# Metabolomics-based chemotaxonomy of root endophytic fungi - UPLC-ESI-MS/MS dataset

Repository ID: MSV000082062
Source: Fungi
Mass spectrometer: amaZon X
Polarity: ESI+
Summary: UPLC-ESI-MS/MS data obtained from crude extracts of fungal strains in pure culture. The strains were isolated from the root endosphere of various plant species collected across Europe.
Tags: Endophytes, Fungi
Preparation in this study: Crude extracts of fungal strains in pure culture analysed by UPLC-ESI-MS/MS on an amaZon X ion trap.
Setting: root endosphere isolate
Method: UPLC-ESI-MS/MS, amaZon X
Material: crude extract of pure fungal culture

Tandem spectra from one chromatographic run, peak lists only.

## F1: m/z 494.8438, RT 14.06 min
150.9518, 1
208.1155, 1
242.2007, 3
254.9595, 1
268.3243, 3
270.3277, 100
271.2480, 27
283.1523, 3
298.2819, 8
299.2172, 2
309.0864, 2
313.1785, 2
328.3516, 2
330.2093, 1
343.2726, 2
357.3032, 2
379.2093, 1
383.1041, 1
401.1912, 2
416.2406, 1
424.1799, 1
443.5222, 1
448.3345, 2
450.4247, 2
453.1765, 1
459.4083, 3
463.3656, 2
474.9596, 2
476.1920, 4
477.2700, 11
478.1631, 3
478.5326, 3
479.2235, 8
479.4698, 4

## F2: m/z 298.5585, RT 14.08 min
100.0848, 31
109.0725, 17
122.9907, 16
134.1152, 17
150.0525, 10
156.0825, 7
163.0534, 100
175.0828, 7
177.0842, 26
179.9337, 7
211.0842, 9
215.2404, 60
223.2407, 27
238.9957, 39
241.2367, 34
243.2097, 10
245.2715, 10
252.9295, 44
254.1156, 37
256.2963, 55
263.0570, 23
263.2112, 8
267.1778, 18
268.1297, 24
273.7385, 9
279.1418, 25
280.0811, 33
280.8230, 33
281.1718, 20

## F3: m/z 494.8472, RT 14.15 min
159.0844, 5
177.1081, 7
210.0775, 9
237.0290, 5
248.9905, 5
269.2743, 20
270.3263, 100
271.2299, 22
283.1799, 48
298.3256, 10
300.2450, 5
308.2098, 5
323.0843, 6
351.2740, 8
362.2720, 5
364.2341, 7
425.2558, 7
431.2413, 7
432.3341, 6
433.3730, 6
439.2371, 6
447.0014, 8
449.2521, 14
451.1158, 6
453.0566, 5
463.7407, 5
465.1891, 6
475.2960, 5
475.8040, 6
476.3113, 23
477.0207, 13
477.4058, 31
478.1995, 22
478.4289, 7
479.2745, 37
479.4249, 13

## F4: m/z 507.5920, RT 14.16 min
195.0712, 98
196.0825, 8
229.1815, 3
251.0805, 100
252.0720, 6
256.3184, 4
268.1993, 4
270.2400, 11
284.1522, 4
284.7936, 5
298.3455, 3
298.8361, 4
300.1471, 4
305.0800, 3
311.1731, 6
312.2855, 4
313.3591, 29
335.1082, 8
339.2188, 4
340.2726, 6
345.3034, 4
362.9930, 11
367.3030, 4
393.2170, 4
437.2463, 3
461.0604, 5
462.7092, 3
473.0218, 4
473.5012, 4
478.8971, 3
488.2244, 5
488.4443, 8
489.3266, 16
490.4525, 4
490.6885, 4
491.3172, 21

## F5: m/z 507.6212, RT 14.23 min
165.1887, 7
195.0437, 21
221.1028, 7
239.2324, 5
251.0802, 42
256.2837, 8
257.2247, 8
270.3212, 10
271.2888, 5
280.1787, 6
284.2701, 8
285.2426, 10
298.2593, 10
299.3648, 14
310.9595, 4
311.3173, 7
313.2410, 10
321.2234, 4
323.0534, 4
339.2603, 4
364.1628, 4
377.1895, 4
458.4460, 5
461.0833, 8
461.3059, 9
462.3455, 5
463.2550, 8
463.4462, 7
475.3619, 6
488.2643, 9
489.3878, 35
490.3372, 26
490.8036, 14
491.3599, 100
492.2879, 16
497.9943, 6

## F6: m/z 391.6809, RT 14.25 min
112.8926, 3
149.0213, 100
150.0323, 6
167.0096, 25
177.1510, 15
185.0964, 2
207.0233, 4
211.0490, 4
225.0158, 5
227.1359, 2
249.2305, 5
250.9854, 11
259.7774, 5
260.0220, 2
260.8254, 4
263.1830, 3
267.2275, 5
268.1737, 6
278.7362, 11
279.0627, 27
281.2292, 5
289.2057, 11
290.1738, 6
307.1763, 8
321.1660, 5
331.1409, 2
333.1956, 5
347.1959, 5
362.3023, 4
372.2255, 5
373.1715, 9
374.1874, 2
375.2290, 9
376.2429, 7
377.1448, 4
377.3426, 3

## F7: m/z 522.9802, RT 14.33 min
269.9290, 1
270.3147, 75
271.2352, 13
272.3175, 2
298.3574, 100
299.3654, 23
431.3969, 1
505.0897, 2
507.0845, 1

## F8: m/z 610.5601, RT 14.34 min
267.0054, 1
268.9395, 13
269.9019, 4
270.9444, 3
272.9503, 2
284.9558, 10
285.9429, 3
286.9460, 2
355.0217, 100
356.0124, 24
357.0233, 11
371.0647, 2
372.0288, 1
414.9947, 2
488.9002, 2
535.4049, 1

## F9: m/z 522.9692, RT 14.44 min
157.1155, 2
210.0838, 2
224.8656, 3
270.3055, 82
281.2207, 2
283.3163, 4
287.8343, 2
296.2427, 3
298.3467, 100
299.3078, 21
299.7668, 3
308.9946, 1
311.1783, 3
312.3811, 2
317.1781, 2
326.2983, 2
335.1158, 1
355.2405, 4
373.3344, 2
377.3034, 3
379.1916, 1
395.1468, 4
453.1050, 2
465.1163, 3
465.3680, 3
467.4375, 2
477.4430, 3
502.0220, 3
503.0893, 1
503.3387, 4
504.3103, 6
504.5303, 1
505.2538, 6
505.4507, 9
506.3553, 2
507.3551, 7

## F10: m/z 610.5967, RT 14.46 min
268.9404, 13
269.9338, 3
270.9290, 4
284.9594, 12
285.9862, 1
287.0026, 1
287.7358, 1
300.9224, 1
355.0006, 100
356.0095, 24
357.0222, 13
371.0140, 2
371.9792, 1
372.9850, 1
400.7446, 1
577.9663, 1
591.2770, 1
593.3978, 6
594.3227, 1

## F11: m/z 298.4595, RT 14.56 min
109.1460, 6
112.9522, 11
119.1472, 6
129.0526, 4
140.1782, 8
141.1792, 3
153.1161, 14
157.0533, 7
165.0216, 5
173.1159, 9
178.1466, 5
179.9785, 19
182.0218, 4
182.9903, 7
184.1805, 6
187.1454, 3
189.1468, 7
194.9908, 9
198.0837, 3
199.9911, 17
204.8968, 4
217.1786, 6
236.1773, 7
241.2093, 6
244.2715, 5
247.2259, 20
250.7722, 13
252.7643, 16
254.2936, 14
259.2404, 10
268.1346, 9
279.1504, 23
280.1770, 100
281.1113, 13
281.3419, 9
296.2718, 7

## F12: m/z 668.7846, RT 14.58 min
235.2674, 5
282.2826, 9
283.2416, 54
284.2523, 15
309.3091, 10
311.2766, 82
312.3403, 21
338.4001, 6
355.0188, 22
356.0317, 5
387.2806, 7
397.2903, 5
428.7259, 13
429.0385, 100
429.9174, 18
430.1014, 11
431.0144, 23
445.0326, 5
528.5535, 5
593.3768, 59
594.3834, 34
595.4308, 16
605.3051, 7
614.2759, 6
616.3657, 5
622.3671, 23
625.3506, 39
631.3803, 23
632.4059, 15
632.5694, 5
635.3096, 6
650.0189, 5
650.3085, 11
650.6823, 36
651.5181, 21
653.2762, 5

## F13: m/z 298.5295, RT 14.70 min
100.1148, 3
123.1143, 7
132.8916, 3
146.8334, 4
152.9904, 13
184.0493, 6
185.2391, 4
197.0215, 16
203.1778, 8
240.1783, 4
252.1775, 5
252.7702, 6
253.0885, 9
261.1451, 6
263.3295, 3
268.1501, 25
270.2405, 11
279.2406, 13
279.9887, 100
280.2831, 24
281.0218, 31

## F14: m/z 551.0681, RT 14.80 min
177.1024, 2
204.1783, 1
266.2407, 2
279.2581, 1
283.1121, 7
297.3669, 2
298.3473, 100
300.3341, 2
313.0843, 1
325.3032, 2
340.7740, 2
341.2694, 4
378.1469, 1
384.7496, 3
394.3032, 1
416.1469, 1
425.2405, 2
447.4783, 2
450.3066, 2
475.8654, 1
489.3725, 1
505.3827, 1
532.3271, 2
532.6133, 1
533.3922, 1
533.5536, 2
534.4542, 5
534.6432, 1
535.3453, 91

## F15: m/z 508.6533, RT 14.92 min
267.3073, 1
283.1281, 5
299.2717, 2
325.1996, 1
385.0447, 2
412.3495, 2
461.3182, 1
462.2838, 2
463.3264, 1
465.3436, 1
473.4629, 1
489.3339, 3
490.2967, 6
490.6991, 1
491.3739, 100
492.3891, 33
493.3001, 26
493.8938, 1
500.2465, 1

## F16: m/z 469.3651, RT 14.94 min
147.0531, 4
149.1312, 3
174.9323, 8
177.1334, 8
203.1482, 3
216.9328, 2
220.9837, 2
230.1407, 4
261.0534, 2
270.2622, 3
283.1423, 49
284.1685, 10
314.7870, 2
327.1667, 4
337.0495, 2
350.1066, 2
354.3525, 2
368.3338, 2
369.3026, 2
405.1431, 3
409.2746, 4
410.3742, 4
421.6914, 3
422.2487, 3
422.8203, 3
423.2298, 8
424.2818, 2
425.3264, 4
449.3512, 6
450.3018, 22
450.4842, 4
451.3118, 100
451.7935, 2
452.2834, 26
452.8053, 3
453.2742, 12

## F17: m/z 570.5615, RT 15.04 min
176.9967, 4
188.8970, 4
213.1357, 3
255.1116, 21
265.1331, 4
271.1167, 10
283.1825, 5
283.3426, 3
313.1823, 83
314.2224, 13
315.1869, 5
331.0634, 2
371.1852, 100
372.1752, 14
383.2357, 3
384.1476, 3
399.3323, 3
425.3794, 3
441.2616, 3
453.3343, 5
465.3077, 3
495.2040, 3
497.2881, 3
509.2933, 3
511.3701, 4
525.3642, 5
526.3018, 3
534.5908, 4
535.2289, 4
551.3522, 4
552.1947, 5
552.8412, 5
553.3419, 81
554.2148, 12
554.4167, 7
555.2149, 9

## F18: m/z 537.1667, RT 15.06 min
195.0886, 21
250.9713, 14
251.1645, 24
254.2109, 17
255.1574, 55
282.1605, 20
283.2019, 37
295.0223, 14
297.1675, 23
341.1484, 24
393.1354, 21
401.1777, 15
401.3903, 19
402.3969, 15
405.1217, 17
407.1337, 18
419.1919, 20
455.3039, 15
458.8716, 17
475.2627, 22
477.3979, 20
490.9086, 18
491.3743, 56
492.4160, 34
493.3386, 26
497.2124, 15
498.7931, 32
502.8354, 22
517.0782, 21
517.4865, 22
518.4669, 51
519.2523, 100
519.4299, 25
520.3016, 77
521.2808, 45
528.2740, 24

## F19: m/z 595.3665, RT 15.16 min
213.0654, 4
255.0906, 26
256.1534, 2
271.0950, 20
272.1252, 3
299.3458, 2
308.1459, 2
310.2498, 2
311.2139, 8
313.1514, 100
314.1729, 12
315.1451, 4
325.3298, 2
327.1182, 2
331.1714, 3
335.1789, 4
339.2948, 3
343.0963, 2
370.1173, 2
463.1317, 2
475.3093, 2
480.3589, 3
485.3086, 2
488.3344, 3
495.3600, 2
516.2169, 3
535.4325, 2
537.3275, 3
551.1726, 5
576.4036, 6
577.0534, 7
577.3929, 5
578.3003, 10
579.0427, 2
579.3899, 19
585.7123, 2

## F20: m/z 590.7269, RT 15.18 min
177.1321, 3
213.1306, 2
233.0768, 3
241.1771, 3
255.2262, 12
257.1664, 2
267.1254, 2
283.3257, 8
284.2684, 3
290.7488, 2
291.2079, 5
323.3177, 91
324.2741, 25
325.2377, 3
335.2525, 7
363.2285, 3
381.3893, 2
389.0231, 2
389.3342, 2
463.2914, 3
497.3687, 1
515.2748, 2
517.3967, 3
567.0864, 1
571.3354, 2
571.4993, 2
572.3724, 12
572.6497, 11
572.9011, 16
573.2959, 100
573.7938, 2
574.0634, 10
574.3798, 15
575.0099, 7
575.3503, 2
589.2126, 2

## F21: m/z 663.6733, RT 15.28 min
283.2961, 2
489.3568, 3
490.3494, 1
495.2842, 32
496.2790, 20
497.3165, 5
551.3045, 89
551.8015, 2
552.2779, 34
553.2473, 4
607.3065, 100
608.2707, 30
608.5533, 1
609.3628, 1

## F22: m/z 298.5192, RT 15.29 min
132.9907, 70
181.1146, 20
183.0791, 13
184.0217, 25
189.0842, 62
194.9904, 35
205.1781, 94
219.1363, 6
242.1764, 17
243.2408, 92
253.1364, 42
261.2097, 53
262.3220, 100
268.2720, 61
279.2405, 98
280.0223, 56
280.2188, 8
280.8649, 33

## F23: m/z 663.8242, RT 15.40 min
495.2506, 23
496.2557, 18
497.2355, 4
551.2945, 86
551.8649, 3
552.2583, 35
553.2742, 6
607.3237, 100
608.2984, 24
609.2684, 4

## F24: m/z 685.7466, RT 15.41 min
216.9905, 13
228.9283, 26
299.8045, 10
327.0854, 9
341.8996, 10
342.3960, 13
354.9080, 10
357.1780, 18
371.1354, 24
383.2091, 11
388.2108, 19
393.1157, 12
395.0220, 11
405.1617, 20
408.4592, 10
420.8354, 9
429.0488, 31
431.0415, 17
431.2857, 21
467.3343, 12
468.2644, 14
468.4659, 10
494.6531, 14
495.3046, 12
515.3636, 100
536.7739, 13
579.4285, 26
596.2094, 21
604.1473, 11
616.5223, 10
666.2733, 28
666.5903, 16
667.0894, 9
668.3344, 22
669.3610, 14
679.3038, 9

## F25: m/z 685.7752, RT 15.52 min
221.0943, 20
245.1469, 17
267.1783, 16
294.8043, 16
310.1483, 18
341.2719, 26
355.0321, 75
359.6679, 22
364.3373, 16
397.1468, 16
400.7487, 36
405.1850, 32
429.0199, 100
434.2445, 30
452.0861, 21
458.8659, 38
468.4428, 32
469.2408, 19
481.2715, 14
493.4435, 18
513.3635, 21
515.3781, 79
534.3027, 20
559.2094, 23
581.3068, 58
631.1783, 13
636.3378, 12
649.4289, 13
650.5549, 15
651.2407, 11
666.6969, 21
667.4094, 20
668.2250, 57
668.3627, 14
669.3354, 25
679.5865, 24

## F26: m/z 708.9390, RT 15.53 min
551.2571, 5
552.2982, 5
553.2747, 2
607.3381, 30
608.3010, 18
609.3252, 4
663.3615, 100
663.6941, 5
664.3624, 35
665.2771, 3
665.4279, 1

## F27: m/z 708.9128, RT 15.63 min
551.2645, 3
552.3192, 3
607.3618, 28
608.3008, 16
609.4352, 3
663.4042, 100
663.7717, 3
664.3400, 36
665.3867, 3

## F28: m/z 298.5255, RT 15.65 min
111.1099, 3
121.1069, 12
123.0514, 6
126.9956, 7
133.1056, 4
138.1781, 53
141.0839, 9
144.0222, 17
149.1465, 9
174.8344, 17
176.9488, 2
179.9889, 4
186.2407, 14
189.0482, 3
214.1104, 4
234.0220, 28
235.1470, 10
240.2977, 3
243.1768, 7
250.0530, 12
252.1154, 12
253.2097, 27
263.0226, 20
264.1453, 5
271.1166, 24
278.1468, 10
279.1805, 12
279.3438, 2
280.1010, 100
281.0593, 59
296.2721, 14

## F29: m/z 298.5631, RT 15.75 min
100.1110, 5
134.0819, 14
143.0217, 10
168.0219, 56
169.0835, 29
180.1144, 11
180.9910, 31
200.1452, 22
243.1171, 94
253.0711, 66
262.0220, 53
263.2720, 41
269.1790, 49
279.0636, 54
279.8074, 63
280.0366, 82
281.1146, 20
282.2093, 100

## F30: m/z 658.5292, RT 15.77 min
261.9284, 11
263.0139, 11
281.2182, 81
300.1199, 16
308.1621, 11
309.2360, 42
311.2388, 12
328.6622, 23
335.9286, 10
383.1385, 17
384.1284, 17
407.1611, 13
459.1942, 77
460.2810, 23
467.3613, 12
471.3936, 13
481.5561, 12
495.7383, 13
524.2869, 13
585.2314, 19
596.3667, 13
599.3196, 11
616.3282, 13
620.3411, 14
621.9594, 13
622.4894, 12
638.6530, 83
639.4880, 57
640.3245, 86
640.9478, 11
641.3698, 100
642.1769, 20
642.4497, 12
644.9053, 12
645.9993, 23
646.5472, 20

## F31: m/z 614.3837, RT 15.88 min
199.1106, 5
221.1912, 4
227.2119, 5
271.0735, 7
277.2033, 7
281.2599, 10
283.1722, 8
295.2825, 5
309.2805, 37
310.1667, 5
315.1433, 7
327.1785, 4
355.0090, 7
356.0499, 13
357.0149, 22
357.9249, 11
359.0308, 9
371.1541, 7
372.1508, 4
403.2566, 6
415.2015, 100
416.2271, 8
509.3454, 7
553.3553, 4
567.3716, 5
578.5441, 4
594.0221, 4
594.3781, 6
594.7976, 6
595.2996, 13
595.5494, 7
595.9451, 5
596.3982, 10
597.3385, 71
598.0873, 9
598.3147, 9

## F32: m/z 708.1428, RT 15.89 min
227.2694, 2
231.0525, 1
233.0727, 2
283.2363, 2
289.0919, 1
291.1450, 2
312.2930, 1
323.3320, 19
324.3441, 6
349.3798, 1
363.3582, 4
365.4182, 1
437.3267, 1
531.2571, 2
551.2947, 7
552.2705, 8
556.3843, 2
561.5474, 1
564.2549, 1
587.3848, 2
607.3213, 45
608.2604, 19
608.3914, 4
639.4420, 1
661.5439, 3
662.2969, 1
662.9874, 4
663.3840, 100
664.3780, 22
688.6866, 4
689.4046, 16
689.9844, 2
690.3055, 6
690.5242, 2
691.3312, 2
693.3344, 1

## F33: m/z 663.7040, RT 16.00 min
227.1479, 1
283.3479, 1
284.2001, 2
336.1182, 1
337.2178, 2
381.3494, 2
408.8093, 1
455.3345, 1
495.2258, 28
496.1929, 18
497.2947, 4
543.4573, 3
544.3288, 3
550.7186, 1
551.2955, 90
551.7007, 1
552.3091, 44
553.2363, 6
553.4182, 1
575.4243, 1
607.3187, 100
608.2778, 31
608.8494, 2
609.3356, 4
646.3156, 1
647.2397, 1
647.4167, 1
651.8669, 1

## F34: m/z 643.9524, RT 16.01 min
233.1425, 19
262.0999, 8
281.2036, 15
283.2413, 11
299.0245, 9
307.2525, 11
309.2989, 100
310.3020, 28
327.7205, 7
345.2421, 10
371.1469, 8
386.9287, 8
426.2872, 7
459.1767, 32
482.8287, 8
503.1394, 8
507.1606, 10
524.3108, 17
541.2015, 13
556.0844, 9
557.2750, 10
573.4946, 8
576.8673, 11
593.5424, 7
606.4493, 10
606.6537, 7
621.2617, 9
624.9920, 8
625.3593, 22
626.2681, 13
627.0593, 15
627.5808, 7
631.2634, 14
631.6930, 29
632.1117, 19
632.4241, 7

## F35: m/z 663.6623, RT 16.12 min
233.0810, 2
283.1665, 3
284.3206, 2
291.1522, 1
297.3073, 7
298.3122, 1
405.3062, 1
452.6757, 2
489.2784, 2
495.2569, 22
496.2677, 15
497.2691, 2
505.3346, 1
543.4771, 4
544.3062, 1
549.3793, 1
551.2892, 83
551.7967, 3
552.2745, 29
553.1204, 2
553.2946, 1
575.2803, 2
601.4780, 1
607.3282, 100
607.8953, 1
608.3139, 19
609.2419, 2
645.4089, 2
646.2606, 1
647.3214, 2
650.6888, 2
651.2264, 1
652.1184, 1

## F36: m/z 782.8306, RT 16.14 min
346.3689, 44
407.2409, 76
418.3386, 67
418.6830, 81
427.2165, 43
438.9057, 100
447.8676, 39
488.4904, 49
502.2729, 65
520.1901, 48
520.5780, 62
530.3031, 45
538.1791, 62
566.1472, 39
572.0548, 39
591.3035, 38
599.2852, 63
610.2801, 37
612.4816, 40
616.2122, 82
630.2559, 58
642.5796, 47
676.3748, 52
680.4539, 41
713.3638, 64
725.4609, 43
745.3680, 50
763.2410, 53
763.8129, 37
766.4929, 49
767.0219, 83
771.7531, 38
773.8524, 81
780.4857, 65

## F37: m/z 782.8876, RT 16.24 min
291.2712, 70
297.3656, 46
313.0639, 67
327.7109, 47
367.0533, 50
379.8303, 50
412.7478, 58
439.2655, 56
444.2277, 51
445.1869, 57
502.1475, 55
503.3247, 96
504.2984, 48
527.2939, 93
528.2967, 63
534.1158, 61
583.1155, 47
621.3224, 77
629.0262, 51
665.3034, 73
667.1194, 47
722.7322, 66
737.4118, 56
762.5670, 47
767.8982, 76
771.7727, 57
772.2983, 100
773.4377, 47
774.6492, 50
777.4653, 87
779.0542, 45

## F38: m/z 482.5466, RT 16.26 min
161.0702, 1
177.0962, 5
188.9377, 2
195.1279, 1
215.2286, 1
221.1096, 1
227.0664, 1
265.1608, 1
271.2393, 2
283.1596, 58
284.1428, 8
285.0672, 2
312.8690, 1
329.2401, 1
355.2198, 2
358.4328, 1
371.2410, 2
398.7632, 1
399.2683, 2
408.3813, 1
423.3703, 1
447.1650, 1
450.3550, 1
451.2904, 1
463.3540, 4
464.2526, 4
465.3163, 100
466.2982, 25
467.2325, 3

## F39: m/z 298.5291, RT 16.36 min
105.0220, 34
133.1514, 45
147.1780, 32
165.0515, 14
175.1086, 25
177.1785, 20
179.9057, 21
180.0544, 18
184.1426, 24
207.0843, 28
211.0215, 23
212.1455, 7
219.0507, 49
240.0521, 8
253.0831, 6
254.2155, 72
255.1779, 45
263.1322, 100
269.2297, 2
271.2528, 52
279.3343, 17
279.9316, 87
280.2958, 23
280.8970, 60
281.2371, 73
282.2887, 22
296.3344, 22

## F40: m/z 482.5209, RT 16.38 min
177.1139, 2
227.2186, 1
240.9307, 1
259.2324, 2
270.7759, 1
283.1293, 47
284.1476, 6
316.2726, 1
327.1068, 2
341.3396, 1
369.2479, 2
377.2287, 1
399.1794, 1
409.3935, 1
437.2725, 1
447.3724, 1
463.2801, 1
463.4490, 2
464.3864, 5
465.2776, 100
465.8419, 2
466.3162, 20
467.0695, 2
467.3511, 2
